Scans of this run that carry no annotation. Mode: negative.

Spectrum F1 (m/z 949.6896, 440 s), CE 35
+++ [33-100%]: 556.4581 / 122.9462 / 825.2498 / 522.5892 / 619.4512 / 341.8124 / 436.3541 / 244.7708 / 238.7602 / 110.0362.

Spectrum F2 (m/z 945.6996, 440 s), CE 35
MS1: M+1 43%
+++ [33-100%]: 173.4033. ++ [8-33%]: 173.4130. + [0-8%]: 202.3380 / 358.7126 / 122.8827 / 207.4139 / 152.3323 / 105.3497 / 161.6486 / 151.1783 / 109.4490 / 111.3017 / 109.1592 / 95.7127.

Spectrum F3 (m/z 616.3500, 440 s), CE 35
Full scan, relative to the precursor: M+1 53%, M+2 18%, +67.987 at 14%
+++ [33-100%]: 481.2976 / 571.3470 / 480.2949. ++ [8-33%]: 376.2381 / 463.2893 / 334.0728 / 124.0928 / 189.0014 / 98.0942 / 608.7061. + [0-8%]: 265.7744 / 339.7821.

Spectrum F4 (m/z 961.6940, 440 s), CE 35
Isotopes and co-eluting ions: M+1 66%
+++ [33-100%]: 253.2156 / 293.2109 / 616.5856 / 260.7793 / 346.7682 / 259.2384 / 572.2973. ++ [8-33%]: 198.8194 / 145.0342 / 194.0991 / 121.9531 / 117.0412 / 100.9640.

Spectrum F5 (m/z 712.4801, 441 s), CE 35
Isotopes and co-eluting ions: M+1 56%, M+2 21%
+++ [33-100%]: 100.9336 / 158.9755 / 115.9208. ++ [8-33%]: 304.9128 / 650.3234 / 298.1479 / 294.3389 / 582.1174 / 550.7131 / 209.8004 / 100.8915 / 128.0073 / 298.2292 / 207.8688.

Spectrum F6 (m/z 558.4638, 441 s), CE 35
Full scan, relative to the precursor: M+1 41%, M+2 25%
+++ [33-100%]: 558.4664 / 99.0988 / 397.3310 / 542.8052 / 243.9528 / 255.7965 / 542.0589 / 498.4170.

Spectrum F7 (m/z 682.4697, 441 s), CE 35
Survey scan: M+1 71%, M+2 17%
+++ [33-100%]: 100.9329 / 158.9745 / 115.9201. ++ [8-33%]: 518.2333 / 435.4034 / 122.9525 / 378.3628 / 106.8538 / 475.5672 / 194.0703 / 201.1656 / 597.7403.

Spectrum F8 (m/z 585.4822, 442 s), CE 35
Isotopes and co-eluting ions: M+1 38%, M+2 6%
+++ [33-100%]: 173.4101 / 139.0063 / 173.4006. ++ [8-33%]: 105.3761 / 412.5298 / 92.1452 / 145.2222 / 110.2781 / 88.6080 / 118.8799 / 169.3461 / 92.1416 / 120.9909 / 75.4708.

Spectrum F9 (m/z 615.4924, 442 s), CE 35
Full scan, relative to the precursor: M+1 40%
+++ [33-100%]: 477.1988 / 264.8374 / 565.2339 / 253.2996 / 419.9263 / 88.0878.

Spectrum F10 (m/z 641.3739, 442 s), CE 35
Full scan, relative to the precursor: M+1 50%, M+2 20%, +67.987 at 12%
+++ [33-100%]: 597.3686 / 465.2709 / 507.3182. ++ [8-33%]: 167.8534 / 291.0456 / 555.1747 / 391.3811 / 476.2394 / 321.8357 / 357.6653 / 283.2617 / 295.6867.

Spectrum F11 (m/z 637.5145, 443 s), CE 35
+++ [33-100%]: 112.9850 / 477.7088 / 131.0377 / 122.8559 / 255.0403 / 83.9894 / 81.9152.

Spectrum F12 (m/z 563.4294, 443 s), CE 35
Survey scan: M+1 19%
+++ [33-100%]: 563.4296. ++ [8-33%]: 192.0788 / 222.2500 / 229.8132 / 115.9202 / 268.8163 / 412.4314 / 169.1770. + [0-8%]: 249.1491 / 100.9328.

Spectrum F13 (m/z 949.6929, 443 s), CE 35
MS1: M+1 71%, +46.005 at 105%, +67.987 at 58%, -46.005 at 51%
+++ [33-100%]: 549.5025 / 718.8259 / 393.7190 / 313.2707 / 175.1126 / 219.0941.

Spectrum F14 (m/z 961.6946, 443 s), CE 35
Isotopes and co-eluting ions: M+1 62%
+++ [33-100%]: 253.2156 / 308.9120 / 426.9508 / 236.9273 / 467.2692 / 288.1172 / 109.0385 / 98.0955.

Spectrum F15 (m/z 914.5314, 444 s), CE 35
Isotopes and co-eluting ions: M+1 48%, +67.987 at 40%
+++ [33-100%]: 112.9849 / 580.6757 / 222.7542 / 191.1224 / 515.9199 / 647.5923 / 260.7233. ++ [8-33%]: 122.8662 / 144.0182 / 94.8833.

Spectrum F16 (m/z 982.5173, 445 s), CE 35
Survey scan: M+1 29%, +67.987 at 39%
+++ [33-100%]: 980.1556 / 806.4735 / 527.4717 / 396.1726 / 878.8745 / 811.6992 / 308.9456 / 228.0877 / 292.7193 / 112.9851 / 152.0237 / 256.9336 / 157.9613 / 130.0398.

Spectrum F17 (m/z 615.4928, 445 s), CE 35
+++ [33-100%]: 602.1025 / 505.1555 / 555.1151 / 165.9143 / 370.8014 / 482.5582 / 313.7610 / 484.3233 / 371.8266.

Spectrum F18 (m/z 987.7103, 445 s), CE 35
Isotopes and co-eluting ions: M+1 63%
+++ [33-100%]: 279.2314 / 293.2105. ++ [8-33%]: 941.7827 / 295.2259 / 440.0892 / 388.3351 / 234.2592 / 302.2804 / 366.7124 / 129.9745.

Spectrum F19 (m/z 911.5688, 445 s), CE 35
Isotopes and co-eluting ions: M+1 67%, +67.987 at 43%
+++ [33-100%]: 112.9849 / 715.5738. ++ [8-33%]: 180.9722 / 285.3308 / 321.0986 / 425.4364 / 149.0411 / 241.9436 / 327.7586 / 191.2220 / 217.1142 / 144.9188 / 194.2217 / 116.9623.

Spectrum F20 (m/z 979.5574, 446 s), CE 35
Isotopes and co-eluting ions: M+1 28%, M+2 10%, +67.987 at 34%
+++ [33-100%]: 112.9849. ++ [8-33%]: 274.2096 / 248.9599 / 224.8219 / 780.1930 / 717.2872 / 159.8321 / 136.1253.

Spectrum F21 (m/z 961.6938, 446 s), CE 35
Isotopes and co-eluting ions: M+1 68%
+++ [33-100%]: 919.3312 / 293.2106 / 626.8224 / 604.8425 / 551.4014 / 400.8616 / 287.0092 / 579.5897 / 728.7341 / 150.0635 / 104.9583 / 119.9059.

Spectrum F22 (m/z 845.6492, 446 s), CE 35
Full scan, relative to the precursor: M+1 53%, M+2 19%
+++ [33-100%]: 112.9850 / 282.2512. ++ [8-33%]: 416.3949 / 251.0162 / 241.2127 / 833.3395 / 430.8903 / 442.4008 / 449.2917 / 356.3938 / 338.1963 / 281.2470 / 256.9378 / 186.0262.

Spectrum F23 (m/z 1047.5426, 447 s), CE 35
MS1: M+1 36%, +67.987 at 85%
+++ [33-100%]: 112.9849 / 248.9592 / 241.0371 / 855.9153 / 514.7656. ++ [8-33%]: 156.0922 / 151.1842 / 110.0714 / 104.0776.

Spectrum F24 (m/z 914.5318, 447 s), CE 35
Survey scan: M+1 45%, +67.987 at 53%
+++ [33-100%]: 112.9850 / 846.6538 / 868.5973 / 911.6269 / 372.2675 / 785.6000 / 286.1681 / 241.8203. ++ [8-33%]: 118.1205.

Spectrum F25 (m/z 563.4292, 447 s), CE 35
+++ [33-100%]: 563.4299. ++ [8-33%]: 158.9744 / 281.8174 / 350.3380 / 77.9521.

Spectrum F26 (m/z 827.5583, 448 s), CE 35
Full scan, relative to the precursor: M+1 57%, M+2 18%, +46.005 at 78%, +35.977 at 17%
+++ [33-100%]: 96.9594 / 827.5601. ++ [8-33%]: 705.2455 / 521.1697 / 96.9691 / 142.0985 / 222.2339 / 148.9392 / 156.1456 / 115.0036 / 111.8510 / 107.0990 / 101.9170.

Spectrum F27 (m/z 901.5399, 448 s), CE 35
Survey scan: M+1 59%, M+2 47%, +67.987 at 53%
+++ [33-100%]: 715.5712 / 102.9562 / 724.3164 / 200.1148 / 504.6559 / 290.2234 / 176.0411. ++ [8-33%]: 130.1617 / 115.1261 / 92.9384.

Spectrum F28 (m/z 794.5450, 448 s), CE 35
+++ [33-100%]: 744.5528 / 255.2319 / 748.5799 / 281.2468 / 661.1000 / 111.0808 / 243.1964. ++ [8-33%]: 699.6571 / 218.7805 / 499.8996 / 330.8230 / 149.9520 / 150.1052 / 90.9626.

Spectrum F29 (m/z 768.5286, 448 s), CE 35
+++ [33-100%]: 716.5765. ++ [8-33%]: 255.2315 / 718.5300 / 722.5637 / 273.2793 / 167.9034 / 491.2491 / 233.0717 / 242.9531 / 502.4835 / 168.0415. + [0-8%]: 159.1273 / 161.8364 / 162.9128.

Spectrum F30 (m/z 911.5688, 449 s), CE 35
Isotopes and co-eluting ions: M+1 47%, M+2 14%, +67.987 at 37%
+++ [33-100%]: 112.9849 / 715.5737. ++ [8-33%]: 180.9720. + [0-8%]: 168.0422 / 865.5013 / 307.0372 / 328.2788 / 151.0241 / 304.6753 / 162.0152 / 145.8654 / 196.9548 / 150.0368 / 103.8735.

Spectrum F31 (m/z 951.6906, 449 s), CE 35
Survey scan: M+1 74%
+++ [33-100%]: 951.6924. ++ [8-33%]: 267.8744 / 460.1281 / 415.2883 / 192.8437 / 182.8351 / 140.9515 / 131.8342 / 129.0667. + [0-8%]: 120.9380 / 98.9706 / 100.0166.

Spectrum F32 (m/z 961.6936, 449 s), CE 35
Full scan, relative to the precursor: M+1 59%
+++ [33-100%]: 915.6749 / 879.6012 / 809.6790 / 469.6978 / 184.1071 / 267.0634 / 124.9930 / 138.1425 / 110.0513.

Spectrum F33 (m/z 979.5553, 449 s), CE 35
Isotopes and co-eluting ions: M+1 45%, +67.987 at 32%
+++ [33-100%]: 112.9849. ++ [8-33%]: 180.9726 / 497.5872 / 823.0302 / 199.0766 / 826.7444 / 248.9588 / 159.1360.

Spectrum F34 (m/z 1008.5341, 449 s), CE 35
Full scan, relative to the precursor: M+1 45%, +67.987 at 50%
+++ [33-100%]: 112.9850 / 978.8742 / 227.9960 / 693.6172 / 243.7307 / 339.0201 / 341.3164 / 581.1455 / 166.0648 / 207.8689 / 139.1198 / 109.9132 / 111.0086 / 110.1493.

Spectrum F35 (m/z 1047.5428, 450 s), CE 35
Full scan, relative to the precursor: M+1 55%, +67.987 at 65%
+++ [33-100%]: 112.9848 / 248.9589 / 315.8948 / 733.2128 / 312.0956. ++ [8-33%]: 252.0943 / 120.9032 / 122.1353.

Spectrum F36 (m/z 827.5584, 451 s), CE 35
+++ [33-100%]: 767.6035. ++ [8-33%]: 168.0418 / 96.9593 / 827.5627. + [0-8%]: 767.6819 / 671.7261 / 349.0388 / 474.1569 / 425.0486.

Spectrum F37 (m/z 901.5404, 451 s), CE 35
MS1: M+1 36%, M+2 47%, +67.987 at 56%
+++ [33-100%]: 715.5720 / 535.1055 / 559.2579 / 645.7848 / 892.4061 / 274.0241 / 619.0034 / 166.2072 / 158.9936 / 165.8626.

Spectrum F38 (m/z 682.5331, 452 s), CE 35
+++ [33-100%]: 290.7264 / 471.8695 / 403.2897 / 599.7508 / 654.3428 / 629.3688 / 183.0436 / 266.2406 / 211.1702 / 108.8543 / 275.2984 / 152.1289.

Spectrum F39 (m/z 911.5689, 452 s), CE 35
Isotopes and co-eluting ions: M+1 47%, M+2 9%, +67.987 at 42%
+++ [33-100%]: 112.9849 / 715.5739. ++ [8-33%]: 460.2081 / 732.1398 / 634.6796 / 224.9099 / 297.0771 / 180.9716 / 197.8650 / 168.0423 / 161.0206 / 177.8583 / 120.9766 / 127.0009.

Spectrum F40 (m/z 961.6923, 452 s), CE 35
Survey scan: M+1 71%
+++ [33-100%]: 516.5067 / 411.6865 / 122.9447 / 196.7869 / 144.9352 / 108.0884 / 115.9448 / 109.9943.

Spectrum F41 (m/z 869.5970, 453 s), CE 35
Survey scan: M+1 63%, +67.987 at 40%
+++ [33-100%]: 112.9848 / 741.5913 / 669.3594 / 470.8101 / 737.3552 / 252.9360 / 256.1304 / 263.0640. ++ [8-33%]: 257.8517 / 133.1187.

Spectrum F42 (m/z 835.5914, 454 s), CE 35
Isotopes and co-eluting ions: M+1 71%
+++ [33-100%]: 699.5582 / 789.6078. ++ [8-33%]: 441.4816 / 356.9583 / 505.2170 / 565.0807 / 498.3443 / 167.0692 / 418.4595. + [0-8%]: 101.9674 / 108.8837 / 108.0375.

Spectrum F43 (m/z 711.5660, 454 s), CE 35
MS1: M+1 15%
+++ [33-100%]: 711.5729 / 125.0972 / 341.3858 / 147.9425 / 455.9610 / 523.4563 / 122.8796 / 335.0863 / 205.1960 / 547.7130.

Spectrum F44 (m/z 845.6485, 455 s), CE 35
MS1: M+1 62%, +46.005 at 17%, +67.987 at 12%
+++ [33-100%]: 481.3723 / 787.6262 / 284.8414 / 265.7449 / 236.0796 / 226.8589 / 160.0342 / 174.1529 / 177.9872 / 113.0598.

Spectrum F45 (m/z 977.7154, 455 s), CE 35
+++ [33-100%]: 977.7077. + [0-8%]: 237.8513 / 122.9345 / 201.1015 / 205.8570 / 118.0222 / 98.0373.

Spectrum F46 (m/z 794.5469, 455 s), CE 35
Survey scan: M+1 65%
+++ [33-100%]: 748.5810 / 111.0809 / 767.8268 / 533.5582 / 406.1586 / 281.2469 / 384.8779 / 277.9162 / 144.1919 / 147.1299 / 154.9389. ++ [8-33%]: 141.8552.

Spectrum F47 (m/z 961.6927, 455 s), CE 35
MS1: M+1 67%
+++ [33-100%]: 320.9948 / 281.2464 / 877.8865 / 358.2007 / 360.7421 / 642.8342 / 350.3955 / 929.3090 / 188.1667 / 146.9593 / 153.8551 / 173.8040 / 122.8636 / 151.8822.

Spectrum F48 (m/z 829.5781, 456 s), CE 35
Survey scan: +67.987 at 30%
+++ [33-100%]: 769.6111 / 829.5758. ++ [8-33%]: 168.0423 / 125.0967 / 727.2355 / 281.2472 / 666.6300 / 626.5577 / 415.0236 / 640.5507 / 666.7064 / 341.7945. + [0-8%]: 266.7220 / 240.8358.

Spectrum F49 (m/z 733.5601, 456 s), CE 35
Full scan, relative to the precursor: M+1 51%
+++ [33-100%]: 113.0237 / 687.4303 / 733.5590 / 469.3140. ++ [8-33%]: 627.5181 / 281.2470 / 687.5742 / 555.3364 / 597.3792 / 463.2874 / 465.2882 / 647.7715 / 562.7876 / 379.8491.

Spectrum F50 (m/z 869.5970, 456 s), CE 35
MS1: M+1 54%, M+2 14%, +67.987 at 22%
+++ [33-100%]: 112.9848 / 741.5904. ++ [8-33%]: 638.4025 / 596.4935 / 627.1041 / 623.6107 / 258.3218 / 373.4321 / 212.2114 / 193.0613 / 121.0859 / 122.9288.

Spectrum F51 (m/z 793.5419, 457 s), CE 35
+++ [33-100%]: 747.5768 / 327.2985 / 520.4720 / 111.0809 / 464.7456 / 509.3463 / 232.7785 / 338.6776 / 410.6519. ++ [8-33%]: 211.0254 / 175.0025 / 107.0064 / 102.0996 / 98.0880.

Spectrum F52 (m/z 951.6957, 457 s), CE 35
+++ [33-100%]: 951.6932. ++ [8-33%]: 889.5566 / 205.0969 / 602.1335 / 412.1619 / 494.1890 / 603.4285 / 178.8315 / 145.0532 / 140.1466 / 136.0938 / 122.8668 / 127.0808.

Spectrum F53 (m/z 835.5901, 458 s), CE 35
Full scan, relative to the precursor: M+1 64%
+++ [33-100%]: 699.5576. ++ [8-33%]: 789.6069 / 262.2525 / 188.8830 / 612.6375 / 145.1109 / 200.9839. + [0-8%]: 122.8581 / 166.9842 / 162.8882 / 169.1736 / 128.1078 / 97.0108 / 92.0167.

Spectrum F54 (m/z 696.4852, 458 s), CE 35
+++ [33-100%]: 158.9745 / 100.9328 / 115.9198 / 438.0012. ++ [8-33%]: 405.9662 / 122.8790 / 299.1899 / 259.2310 / 370.7121 / 518.5724.

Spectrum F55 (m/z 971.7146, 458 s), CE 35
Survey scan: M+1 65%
+++ [33-100%]: 279.2298 / 851.7601 / 196.0958 / 344.6682 / 196.1051 / 299.2114 / 269.7047 / 385.2305 / 304.0539 / 266.1917 / 143.8677 / 161.9680 / 129.0507 / 135.0723.

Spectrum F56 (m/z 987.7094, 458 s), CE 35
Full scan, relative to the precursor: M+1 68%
+++ [33-100%]: 281.2475 / 941.7834 / 876.9850 / 293.2102 / 426.0809 / 717.5845 / 459.5247. ++ [8-33%]: 189.9799 / 138.0889 / 114.9303.

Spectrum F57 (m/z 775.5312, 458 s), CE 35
+++ [33-100%]: 715.5724. ++ [8-33%]: 168.0419 / 775.5289. + [0-8%]: 597.3857 / 729.4805 / 595.3782 / 283.1870 / 169.8349.

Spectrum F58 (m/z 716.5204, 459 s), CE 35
+++ [33-100%]: 281.2490 / 716.5256 / 255.2329. ++ [8-33%]: 477.8142 / 635.4949 / 432.2420 / 132.1426 / 282.0567 / 89.0421.

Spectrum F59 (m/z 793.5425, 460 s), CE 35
+++ [33-100%]: 255.2319 / 747.3919 / 559.2033 / 688.4384 / 591.8270 / 153.0973 / 131.9337 / 138.1409 / 100.1033.

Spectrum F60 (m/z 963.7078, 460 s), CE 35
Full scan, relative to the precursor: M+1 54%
+++ [33-100%]: 347.7744 / 546.5386 / 830.9459 / 261.9538 / 306.7874 / 796.5353 / 562.7377 / 432.1530 / 457.0223 / 181.9891 / 435.1478 / 118.0257 / 138.0013 / 122.0582.

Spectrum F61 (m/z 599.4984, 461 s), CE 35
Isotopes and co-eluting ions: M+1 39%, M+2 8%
+++ [33-100%]: 463.2717 / 553.3219. ++ [8-33%]: 446.4024 / 410.4684.

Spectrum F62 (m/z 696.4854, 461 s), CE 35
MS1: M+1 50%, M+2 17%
+++ [33-100%]: 158.9745 / 100.9329 / 115.9199. + [0-8%]: 84.9225 / 266.7314 / 199.0153 / 690.4642 / 122.8479 / 451.9100 / 297.7498 / 88.0689 / 174.9017.

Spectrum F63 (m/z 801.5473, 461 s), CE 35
+++ [33-100%]: 741.5887. ++ [8-33%]: 168.0421 / 801.5460. + [0-8%]: 733.5593 / 113.0237 / 485.6687 / 284.0515 / 163.2059 / 137.8995 / 138.0316 / 138.0889.

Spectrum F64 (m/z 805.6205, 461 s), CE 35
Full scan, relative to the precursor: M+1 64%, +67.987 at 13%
+++ [33-100%]: 761.5894 / 125.0960 / 281.2462. ++ [8-33%]: 525.3757 / 253.2150 / 629.5182 / 497.3445 / 187.0960 / 243.1217 / 261.1319 / 255.2309 / 279.2303 / 628.5202. + [0-8%]: 761.4182.

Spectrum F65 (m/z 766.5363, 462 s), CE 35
+++ [33-100%]: 303.2316 / 720.5681 / 766.5383 / 720.3742 / 630.5196 / 629.5192 / 373.4344 / 701.7401 / 389.9397. ++ [8-33%]: 508.6103 / 361.7302 / 257.9634 / 289.2890 / 145.0120.

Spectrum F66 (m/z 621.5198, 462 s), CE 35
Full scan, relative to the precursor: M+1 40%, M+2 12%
+++ [33-100%]: 84.0085 / 536.5032. ++ [8-33%]: 351.1795 / 618.2840 / 311.3199 / 319.9340 / 576.0930 / 247.3033 / 128.9803 / 219.0948.

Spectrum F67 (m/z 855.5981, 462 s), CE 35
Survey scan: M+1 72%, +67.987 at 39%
+++ [33-100%]: 279.2310 / 788.6099 / 281.2471 / 705.3401 / 125.0964 / 798.8566 / 159.9387 / 237.8260 / 183.7950. ++ [8-33%]: 115.9328 / 104.8908 / 94.1199 / 99.8580.

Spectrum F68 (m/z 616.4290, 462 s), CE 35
+++ [33-100%]: 480.2953 / 570.3451. ++ [8-33%]: 78.9183 / 375.2378 / 462.2842. + [0-8%]: 554.3157 / 554.8115 / 480.9823 / 372.8883.

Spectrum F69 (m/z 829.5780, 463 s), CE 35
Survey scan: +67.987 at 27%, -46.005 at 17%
+++ [33-100%]: 829.5784 / 125.0963 / 769.6122. ++ [8-33%]: 253.2156 / 187.0967 / 281.2475 / 761.5927 / 541.1844 / 259.2645 / 412.4859 / 295.3191 / 196.9535 / 168.0424 / 186.0225.

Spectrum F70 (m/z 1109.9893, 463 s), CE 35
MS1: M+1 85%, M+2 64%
+++ [33-100%]: 572.4794. ++ [8-33%]: 663.8931 / 664.5187 / 428.1284 / 399.1066 / 268.9486 / 407.9702 / 147.9821. + [0-8%]: 159.1027 / 174.1073 / 122.8529 / 117.8977 / 124.1504 / 112.1303.

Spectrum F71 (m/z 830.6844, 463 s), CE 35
+++ [33-100%]: 770.5665 / 279.2313. ++ [8-33%]: 283.2626 / 236.1041 / 221.1533 / 293.1746 / 281.2470. + [0-8%]: 770.6477 / 762.5959.

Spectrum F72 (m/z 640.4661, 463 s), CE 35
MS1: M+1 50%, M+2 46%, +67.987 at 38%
+++ [33-100%]: 102.9561. ++ [8-33%]: 564.9089 / 569.6651 / 98.1215 / 183.8088 / 154.8591 / 102.9528.

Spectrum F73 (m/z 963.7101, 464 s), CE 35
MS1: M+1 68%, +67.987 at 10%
+++ [33-100%]: 480.2638 / 410.4004 / 876.0717 / 253.2158 / 433.3839 / 191.1117 / 144.9153 / 163.1342 / 122.9077 / 148.8062.

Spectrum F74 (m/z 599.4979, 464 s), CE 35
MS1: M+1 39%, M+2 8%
+++ [33-100%]: 463.2719 / 553.3210. ++ [8-33%]: 503.6655 / 272.7709 / 393.8371 / 263.7812 / 251.9250 / 117.0828 / 94.0108 / 135.9226.

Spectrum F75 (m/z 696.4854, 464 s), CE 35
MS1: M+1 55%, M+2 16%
+++ [33-100%]: 158.9746 / 100.9330 / 115.9200.

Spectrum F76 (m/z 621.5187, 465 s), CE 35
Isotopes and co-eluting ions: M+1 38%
+++ [33-100%]: 84.0085 / 536.5034. ++ [8-33%]: 280.2632. + [0-8%]: 82.9535 / 122.9126 / 291.1205 / 254.2472 / 305.8559 / 196.2244 / 417.2307 / 296.2580 / 138.9684 / 126.9665 / 212.1279.

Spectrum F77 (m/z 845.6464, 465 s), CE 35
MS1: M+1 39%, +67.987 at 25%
+++ [33-100%]: 726.5227 / 286.0649 / 183.1707 / 209.1103 / 145.0479 / 175.0721 / 128.9204.

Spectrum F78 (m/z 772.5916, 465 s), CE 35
+++ [33-100%]: 594.3809 / 462.2843 / 726.4777 / 726.5865. ++ [8-33%]: 375.2371. + [0-8%]: 489.3246 / 564.5342 / 158.9746 / 691.5914 / 446.7392.

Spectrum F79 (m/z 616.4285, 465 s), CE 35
+++ [33-100%]: 480.2951 / 570.3445. ++ [8-33%]: 78.9183 / 375.2368 / 462.2833. + [0-8%]: 554.3121 / 552.3380.

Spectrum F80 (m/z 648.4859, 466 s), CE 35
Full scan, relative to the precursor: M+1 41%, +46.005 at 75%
+++ [33-100%]: 110.9751. + [0-8%]: 480.2949 / 310.1233 / 612.3926 / 306.2104 / 89.1095.

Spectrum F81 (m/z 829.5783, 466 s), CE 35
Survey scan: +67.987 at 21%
+++ [33-100%]: 829.5786. ++ [8-33%]: 125.0964 / 769.6096 / 761.5861 / 281.2464 / 255.2315 / 753.1713 / 209.0794 / 270.9535 / 437.1774 / 279.2296 / 156.1266 / 156.0975. + [0-8%]: 110.9047.

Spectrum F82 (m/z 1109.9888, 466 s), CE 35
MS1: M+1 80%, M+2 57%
+++ [33-100%]: 572.4793. ++ [8-33%]: 572.5228. + [0-8%]: 759.6436 / 506.5993 / 267.7534 / 590.3231 / 122.8925 / 600.5738 / 188.2383 / 109.1467 / 127.8891 / 111.8427.

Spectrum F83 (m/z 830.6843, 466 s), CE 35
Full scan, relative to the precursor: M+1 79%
+++ [33-100%]: 236.1041 / 221.1534 / 293.1744 / 770.5674 / 279.2315. ++ [8-33%]: 220.1456 / 281.2462 / 283.2625 / 255.2318 / 254.7460 / 762.5915 / 336.7348 / 392.7078 / 125.0963.

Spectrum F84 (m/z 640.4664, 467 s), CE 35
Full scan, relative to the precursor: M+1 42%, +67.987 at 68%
+++ [33-100%]: 102.9562. ++ [8-33%]: 576.0721 / 155.0525 / 208.0767 / 389.6821 / 312.8464 / 132.9255 / 179.1493 / 131.9890 / 353.8397.

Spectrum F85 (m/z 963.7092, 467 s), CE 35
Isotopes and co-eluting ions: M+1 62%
+++ [33-100%]: 958.2251 / 959.4373 / 350.3835 / 253.2152 / 220.1833 / 159.8824 / 184.2093 / 109.0517.

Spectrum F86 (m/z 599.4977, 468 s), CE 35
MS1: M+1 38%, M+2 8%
+++ [33-100%]: 463.2722. ++ [8-33%]: 553.3220 / 512.1467 / 251.8023 / 151.8041 / 194.1913.

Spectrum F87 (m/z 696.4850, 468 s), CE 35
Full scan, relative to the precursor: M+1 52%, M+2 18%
+++ [33-100%]: 158.9746 / 115.9200 / 100.9329. + [0-8%]: 116.9278.

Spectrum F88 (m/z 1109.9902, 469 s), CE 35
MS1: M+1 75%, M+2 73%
+++ [33-100%]: 572.4807 / 869.7407 / 722.3567 / 381.1912 / 263.0138 / 168.0230 / 222.9076 / 117.1448.

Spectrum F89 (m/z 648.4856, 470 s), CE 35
+++ [33-100%]: 110.9751. ++ [8-33%]: 612.3911 / 480.2949 / 87.9908 / 476.6633 / 82.0282 / 353.7368.

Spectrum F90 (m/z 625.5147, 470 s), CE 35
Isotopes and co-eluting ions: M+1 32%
+++ [33-100%]: 315.0608 / 236.1040 / 221.1540 / 447.1587 / 293.1754 / 215.9234 / 579.2530 / 537.6432.

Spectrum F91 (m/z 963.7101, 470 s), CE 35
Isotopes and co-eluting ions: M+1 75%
+++ [33-100%]: 255.2318 / 293.2115 / 496.1091 / 461.8148 / 841.3554 / 198.9378 / 224.1176 / 245.0909. ++ [8-33%]: 142.1133.

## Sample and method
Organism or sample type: Homo sapiens
MS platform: Obitrap ID-X Tribrid
Clinical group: deceased body donor
Decomposition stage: Fresh
Material: tibial bone
Method: HILIC, negative ESI, metabolomics
Time: 2-10 days (fresh, pre-placement)
Dataset: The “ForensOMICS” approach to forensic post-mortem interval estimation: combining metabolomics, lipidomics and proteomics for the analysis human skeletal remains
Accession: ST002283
